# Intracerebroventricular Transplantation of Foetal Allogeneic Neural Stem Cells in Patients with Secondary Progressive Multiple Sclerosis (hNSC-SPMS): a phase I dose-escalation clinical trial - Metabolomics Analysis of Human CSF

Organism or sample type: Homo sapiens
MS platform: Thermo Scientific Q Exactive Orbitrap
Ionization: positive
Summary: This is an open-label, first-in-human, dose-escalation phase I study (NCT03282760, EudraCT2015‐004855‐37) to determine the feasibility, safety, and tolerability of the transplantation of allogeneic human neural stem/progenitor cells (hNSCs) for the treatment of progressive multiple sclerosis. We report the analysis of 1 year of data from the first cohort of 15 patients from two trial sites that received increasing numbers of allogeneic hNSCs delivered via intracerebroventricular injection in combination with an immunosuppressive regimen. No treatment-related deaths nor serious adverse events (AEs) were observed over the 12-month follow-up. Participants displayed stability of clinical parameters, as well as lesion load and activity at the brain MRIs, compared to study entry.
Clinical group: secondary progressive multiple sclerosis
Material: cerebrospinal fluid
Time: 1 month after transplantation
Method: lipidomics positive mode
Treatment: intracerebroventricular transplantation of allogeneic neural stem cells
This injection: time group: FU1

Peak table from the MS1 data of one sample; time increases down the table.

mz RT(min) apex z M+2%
283.0472 1.92 3.2e6 - -
190.0712 1.92 3.2e6 1 8
211.0814 1.92 2.8e6 - -
251.1490 1.92 2.5e6 1 6
229.0012 1.92 2.4e6 - -
521.1830 1.92 2.2e6 1 -
250.0378 1.92 2.2e6 - -
207.0317 1.92 2.2e6 1 10
151.0240 1.92 2.1e6 - -
467.1240 1.92 2.0e6 1 -
477.1459 1.92 2.0e6 1 21
283.0302 1.92 2.0e6 - -
226.0418 1.92 1.9e6 1 8
285.1000 1.92 1.8e6 - -
264.0898 1.92 1.6e6 - -
237.0789 1.92 1.6e6 - -
508.1885 1.92 1.5e6 1 29
169.0345 1.92 1.4e6 - -
449.1142 1.92 1.3e6 1 -
323.0766 1.92 1.3e6 - -
338.1085 1.92 1.2e6 1 13
252.0171 1.92 1.2e6 - -
192.0504 1.92 1.2e6 - -
210.1016 1.92 1.0e6 1 -
269.0688 1.92 9.2e5 - -
267.0895 1.92 8.9e5 - -
324.0739 1.92 8.6e5 1 -
462.1463 1.92 8.0e5 - -
302.0569 1.92 7.0e5 1 -
357.1396 1.92 6.9e5 1 -
193.0709 1.92 6.9e5 - -
150.0442 1.92 6.4e5 - -
284.1204 1.92 6.4e5 1 -
540.1232 1.92 6.3e5 1 31
168.0548 1.92 6.3e5 - -
289.0585 1.92 6.0e5 - -
271.0480 1.92 5.9e5 - -
228.0210 1.92 5.6e5 1 -
359.1191 1.92 5.6e5 1 -
285.0092 1.92 5.6e5 - -
253.1283 1.92 5.3e5 - -
249.0574 1.92 4.7e5 - -
179.8772 1.92 4.5e5 - -
267.0341 1.92 4.0e5 - -
242.0727 1.92 4.0e5 - -
192.0910 1.92 4.0e5 - -
284.0290 1.92 3.4e5 - -
266.0691 1.92 3.3e5 - -
230.0005 1.92 3.2e5 - -
343.0889 1.92 3.2e5 - -
174.0400 1.92 3.2e5 - -
489.1065 1.92 3.1e5 1 -
250.0553 1.92 3.1e5 - -
213.0607 1.92 3.1e5 - -
285.0266 1.92 3.0e5 - -
171.0138 1.92 2.9e5 - -
499.1277 1.94 3.1e5 - -
352.3205 1.96 9.3e5 1 -
489.1454 1.96 6.0e5 1 22
704.1900 1.96 5.3e5 - -
705.1913 1.96 4.0e5 1 -
410.3739 1.96 3.0e5 - -
480.1566 1.98 3.5e7 1 24
505.1769 1.98 5.5e6 1 23
415.0361 1.98 3.1e6 1 18
507.0950 1.98 1.0e6 1 25
359.0282 1.98 9.4e5 1 18
431.0676 1.98 9.2e5 1 22
484.1510 1.98 7.3e5 - -
523.1848 1.98 7.3e5 1 32
447.0994 1.98 6.8e5 1 22
545.1203 1.98 6.0e5 - -
547.2242 1.98 5.3e5 - -
341.0169 1.98 5.2e5 1 18
433.1375 1.98 4.3e5 1 -
391.0904 1.98 4.1e5 - -
546.1214 1.98 3.8e5 - -
487.1660 1.98 3.3e5 1 -
475.0938 1.98 3.2e5 1 -
403.1268 2.00 1.1e6 1 20
280.2631 2.00 9.2e5 1 -
449.0791 2.00 3.2e5 1 -
690.1398 2.02 1.4e6 1 47
284.2943 2.02 4.8e5 1 -
425.1092 2.02 3.1e5 - -
611.1673 2.04 7.4e6 1 37
633.1489 2.04 7.0e6 1 38
649.1227 2.04 2.1e6 1 46
655.1315 2.04 3.2e5 - -
628.1937 2.06 1.7e8 1 44
669.2199 2.06 1.8e7 1 41
593.1569 2.06 5.0e6 1 36
241.0738 2.06 3.4e6 - -
656.2250 2.06 1.1e6 1 33
310.3101 2.06 5.7e5 - -
577.1255 2.06 5.2e5 1 -
642.2084 2.06 4.0e5 1 37
243.0708 2.06 3.4e5 - -
558.1348 2.08 1.6e6 - -
654.3304 2.15 1.5e6 1 -
637.3037 2.15 1.3e6 1 -
614.1427 2.15 9.9e5 1 40
149.0231 2.15 9.0e5 - -
354.3358 2.15 5.9e5 1 -
336.3258 2.15 5.9e5 1 -
609.2177 2.15 5.4e5 - -
778.2096 2.15 3.5e5 1 -
519.1384 2.17 2.2e7 1 29
595.2016 2.17 1.2e7 1 30
559.1308 2.17 1.1e7 1 32
568.1907 2.17 1.1e7 1 32
415.1268 2.17 5.0e6 1 17
315.0926 2.17 4.3e6 - -
575.1044 2.17 2.9e6 1 34
503.1070 2.17 2.6e6 1 29
224.0668 2.17 1.3e6 - -
317.0889 2.17 6.1e5 1 -
341.0526 2.17 5.2e5 1 16
536.1653 2.17 4.0e5 - -
125.1003 2.17 3.5e5 - -
370.8988 2.17 3.3e5 1 -
281.0424 2.17 2.9e5 - -
371.1007 2.19 2.5e8 1 18
554.1753 2.19 1.9e8 1 34
537.1489 2.19 4.1e7 1 31
355.0693 2.19 4.0e7 - -
357.0657 2.19 6.6e6 - -
375.0935 2.19 2.8e6 1 -
582.2063 2.19 1.6e6 1 37
316.0920 2.19 7.9e5 - -
475.0020 2.19 3.7e5 - -
581.1137 2.19 3.5e5 1 45
282.2789 2.21 4.5e6 1 -
353.2661 2.21 1.4e6 1 -
595.1360 2.21 1.2e6 - -
523.0972 2.21 1.2e6 1 36
635.1273 2.21 1.0e6 - -
618.1007 2.21 8.6e5 1 34
313.2731 2.21 8.3e5 1 -
331.2835 2.21 4.4e5 - -
583.1539 2.21 4.3e5 1 36
637.1270 2.21 3.8e5 - -
579.1029 2.21 3.4e5 1 -
702.2126 2.25 3.3e7 1 47
743.2389 2.25 6.0e6 1 -
707.1677 2.25 1.3e6 1 -
723.1421 2.25 4.2e5 - -
494.1725 2.29 6.6e6 1 23
338.3414 2.29 3.1e6 1 2
477.1461 2.29 2.9e6 1 23
448.1169 2.29 1.9e6 - -
237.0790 2.29 1.7e6 - -
540.1237 2.29 8.7e5 1 34
499.1280 2.29 6.9e5 1 -
505.0862 2.29 3.7e5 1 -
535.1993 2.29 2.9e5 - -
463.1302 2.35 3.3e7 1 23
480.1569 2.35 3.2e7 1 25
505.1771 2.35 8.3e6 1 23
429.0884 2.35 6.9e6 1 21
485.1122 2.35 5.3e6 1 23
415.0362 2.35 3.2e6 1 18
642.2093 2.35 2.8e6 1 40
690.1395 2.35 2.3e6 1 50
523.1879 2.35 1.3e6 1 23
359.0282 2.35 1.0e6 1 19
507.0947 2.35 9.2e5 1 29
547.2240 2.35 8.9e5 1 24
447.0993 2.35 8.0e5 1 23
489.1459 2.35 7.7e5 1 25
501.0860 2.35 7.6e5 1 27
484.1510 2.35 7.1e5 1 89
467.1243 2.35 6.6e5 1 -
545.1202 2.35 6.5e5 1 37
433.1377 2.35 5.6e5 1 17
341.0167 2.35 4.9e5 - -
391.0904 2.35 4.4e5 1 16
487.1667 2.35 4.2e5 1 -
475.0944 2.35 4.0e5 1 23
326.9642 2.35 3.1e5 - -
605.1779 2.35 3.0e5 1 48
628.1941 2.39 1.6e8 1 44
669.2203 2.39 1.6e7 1 41
611.1678 2.39 7.2e6 1 36
633.1492 2.39 6.5e6 1 41
593.1573 2.39 4.7e6 1 38
389.1113 2.39 2.3e6 1 21
649.1232 2.39 1.8e6 1 44
656.2253 2.39 8.7e5 1 38
577.1257 2.39 6.5e5 1 32
242.0728 2.39 4.0e5 - -
655.1310 2.39 3.1e5 1 33
776.2313 2.41 3.5e6 1 61
817.2574 2.41 1.1e6 1 56
284.2945 2.43 6.6e5 - -
310.3102 2.45 8.5e5 1 -
568.1912 2.49 1.5e7 1 33
609.2179 2.49 1.6e6 1 31
614.1426 2.49 1.4e6 1 35
573.1465 2.49 5.1e5 1 27
